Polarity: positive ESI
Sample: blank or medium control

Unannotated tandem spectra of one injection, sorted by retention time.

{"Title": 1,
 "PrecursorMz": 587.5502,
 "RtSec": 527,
 "peak_mz": [80.9491,217.1018,269.9309,271.0287,283.1534,531.2412,584.4412,585.5567,586.0455,587.5526],
 "abundance": [8,5,5,5,5,6,8,6,16,100]}

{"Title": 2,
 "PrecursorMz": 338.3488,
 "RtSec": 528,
 "peak_mz": [95.1005,97.1013,107.0842,151.1384,171.1096,198.1852,205.1904,212.1921,303.3076,321.3135],
 "abundance": [37,68,57,36,36,38,42,39,100,83]}

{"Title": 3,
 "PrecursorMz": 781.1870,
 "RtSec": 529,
 "peak_mz": [184.0709,209.0341,279.0298,355.0753,371.1114,401.7282,445.1181,447.1162,724.8214,781.1888],
 "abundance": [7,11,7,13,7,8,7,11,7,100]}

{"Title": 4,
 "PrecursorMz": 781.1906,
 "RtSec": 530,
 "peak_mz": [175.1305,296.1986,301.0601,355.0641,357.0658,371.1042,372.1044,446.1237,447.1123,781.1907],
 "abundance": [8,9,8,10,9,9,13,9,12,100]}

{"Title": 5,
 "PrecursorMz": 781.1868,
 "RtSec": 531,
 "peak_mz": [117.0881,223.0675,233.1789,299.0719,357.0667,371.0938,373.0977,447.1277,447.1526,781.1884],
 "abundance": [11,14,11,10,9,12,9,11,9,100]}

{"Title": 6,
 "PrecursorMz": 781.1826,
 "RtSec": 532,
 "peak_mz": [87.0450,115.0734,203.0497,247.8333,257.1641,285.0067,375.1356,447.1188,681.5388,781.1932],
 "abundance": [20,11,11,9,9,9,9,16,9,100]}

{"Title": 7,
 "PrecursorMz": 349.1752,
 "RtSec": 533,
 "peak_mz": [177.1098,178.8888,230.1063,235.1373,265.1477,291.1548,318.3161,333.1278,347.1656],
 "abundance": [54,86,42,49,37,51,49,44,100]}

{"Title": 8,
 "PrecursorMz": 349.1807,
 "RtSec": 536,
 "peak_mz": [96.0432,201.1055,201.1329,210.9588,278.9303,281.0576,283.8935,331.2181,347.0495,349.1839],
 "abundance": [7,4,4,5,5,3,4,4,4,100]}

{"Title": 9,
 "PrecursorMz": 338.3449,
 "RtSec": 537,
 "peak_mz": [95.0843,97.0684,109.1014,112.1213,121.1033,123.1073,128.1168,287.9293,321.3214,338.3427],
 "abundance": [11,10,9,6,9,7,8,6,10,100]}

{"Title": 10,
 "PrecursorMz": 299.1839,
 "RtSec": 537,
 "peak_mz": [115.0565,149.1328,193.1079,229.1257,253.1772,279.2139,282.8232,283.1581,297.1862,299.1808],
 "abundance": [6,6,7,11,10,6,8,8,6,100]}

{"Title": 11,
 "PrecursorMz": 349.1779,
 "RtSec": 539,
 "peak_mz": [153.0473,191.0267,198.1838,219.1364,223.9169,246.8841,346.9383,347.1726,347.2167,347.3465],
 "abundance": [82,76,82,97,56,71,62,97,50,100]}

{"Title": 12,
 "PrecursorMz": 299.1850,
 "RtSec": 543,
 "peak_mz": [109.0981,189.0975,233.8773,235.9003,239.1357,253.2519,254.1772,272.1683,297.2145,299.1817],
 "abundance": [7,5,8,7,8,5,7,5,7,100]}

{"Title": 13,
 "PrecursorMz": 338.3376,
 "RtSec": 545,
 "peak_mz": [110.1109,120.8790,123.1179,149.1312,269.2687,282.2901,303.3048,306.2487,321.3188,338.3404],
 "abundance": [6,7,7,12,7,6,17,8,24,100]}

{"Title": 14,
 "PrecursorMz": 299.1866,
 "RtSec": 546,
 "peak_mz": [87.0421,173.0581,186.0977,233.8993,241.1667,250.0838,253.1811,284.1685,297.0925,297.1664],
 "abundance": [48,38,34,42,44,66,100,54,38,44]}

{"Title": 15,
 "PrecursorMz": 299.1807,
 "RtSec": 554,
 "peak_mz": [127.1079,131.0619,135.0372,139.0782,149.1345,153.0671,253.1813,271.1501,283.1780,299.1837],
 "abundance": [12,8,9,9,7,11,11,8,15,100]}

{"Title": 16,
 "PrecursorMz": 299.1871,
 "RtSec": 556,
 "peak_mz": [140.0497,210.8587,241.0686,249.9029,262.1346,268.2668,284.0692,296.6989,297.2429,299.1840],
 "abundance": [7,7,5,4,6,6,5,4,4,100]}

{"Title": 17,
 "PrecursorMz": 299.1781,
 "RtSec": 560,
 "peak_mz": [80.9483,121.1014,132.9920,158.0651,231.1381,235.8784,253.1738,255.1587,261.0402,297.1642],
 "abundance": [90,67,70,93,100,80,87,97,87,70]}

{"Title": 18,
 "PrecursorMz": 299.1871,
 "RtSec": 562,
 "peak_mz": [113.1173,158.1048,179.1460,191.0815,230.1341,254.1742,256.1442,271.0918,279.2267,297.2295],
 "abundance": [42,62,42,42,64,69,51,64,47,100]}

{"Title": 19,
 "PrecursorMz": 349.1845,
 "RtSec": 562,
 "peak_mz": [98.9844,152.1015,209.1176,221.0853,233.1230,267.1689,347.1859,349.1829],
 "abundance": [3,3,3,3,2,2,9,100]}

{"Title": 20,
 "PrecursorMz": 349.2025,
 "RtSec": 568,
 "peak_mz": [83.0208,89.0475,121.0699,190.8938,206.0657,207.1322,279.1219,293.1946,333.1421,347.1735],
 "abundance": [32,25,35,44,31,21,26,26,30,100]}

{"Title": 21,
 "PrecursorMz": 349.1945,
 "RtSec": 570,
 "peak_mz": [132.9844,133.0802,142.9972,180.0454,182.8691,235.1225,284.0923,304.8983,347.1661,347.2202],
 "abundance": [30,24,39,24,25,29,25,27,100,29]}

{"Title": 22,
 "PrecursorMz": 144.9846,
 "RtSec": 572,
 "peak_mz": [117.9606,121.9655,123.9644,131.9625,133.9736,144.9816],
 "abundance": [7,100,9,15,5,12]}

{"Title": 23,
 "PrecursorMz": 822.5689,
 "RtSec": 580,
 "peak_mz": [193.1024,255.0682,267.1825,276.8413,393.2708,623.4347,819.5717,819.6620,820.9167,822.5630],
 "abundance": [7,6,8,5,4,5,5,5,5,100]}

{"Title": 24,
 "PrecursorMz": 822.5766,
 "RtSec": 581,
 "peak_mz": [258.8878,342.2213,426.7581,441.2720,485.1983,485.3375,564.5654,587.2066,797.8896,822.5784],
 "abundance": [10,11,10,9,10,10,9,10,10,100]}

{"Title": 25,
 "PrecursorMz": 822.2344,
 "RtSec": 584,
 "peak_mz": [181.9522,315.2041,351.2077,489.0111,604.3785,641.4315,641.9371,741.0499,790.4775,822.2347],
 "abundance": [6,15,11,7,7,7,7,6,9,100]}

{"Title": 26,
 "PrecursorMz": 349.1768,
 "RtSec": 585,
 "peak_mz": [90.9750,114.0524,144.9840,180.1193,219.1351,295.6785,296.6786,343.9889,347.1768,349.1821],
 "abundance": [3,2,2,2,2,2,3,2,4,100]}

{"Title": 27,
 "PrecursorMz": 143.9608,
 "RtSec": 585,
 "peak_mz": [114.9576,116.9718,121.9670,131.9604],
 "abundance": [7,5,100,30]}

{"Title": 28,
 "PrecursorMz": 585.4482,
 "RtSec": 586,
 "peak_mz": [173.0760,185.8934,188.1194,190.9039,195.1065,197.0760,304.9802,520.2084,558.0145,585.4494],
 "abundance": [5,5,5,8,5,5,6,6,11,100]}

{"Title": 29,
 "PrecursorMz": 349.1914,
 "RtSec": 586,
 "peak_mz": [83.0899,123.0418,167.1048,179.0922,209.1240,257.1277,265.8819,333.1567,346.8399,347.1577],
 "abundance": [89,56,51,49,69,56,53,44,53,100]}

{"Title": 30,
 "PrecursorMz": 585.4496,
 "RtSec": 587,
 "peak_mz": [281.3060,342.9813,353.1584,417.7994,420.9554,449.2327,518.9570,558.0084,583.3327,585.4481],
 "abundance": [3,3,4,3,3,3,3,3,3,100]}
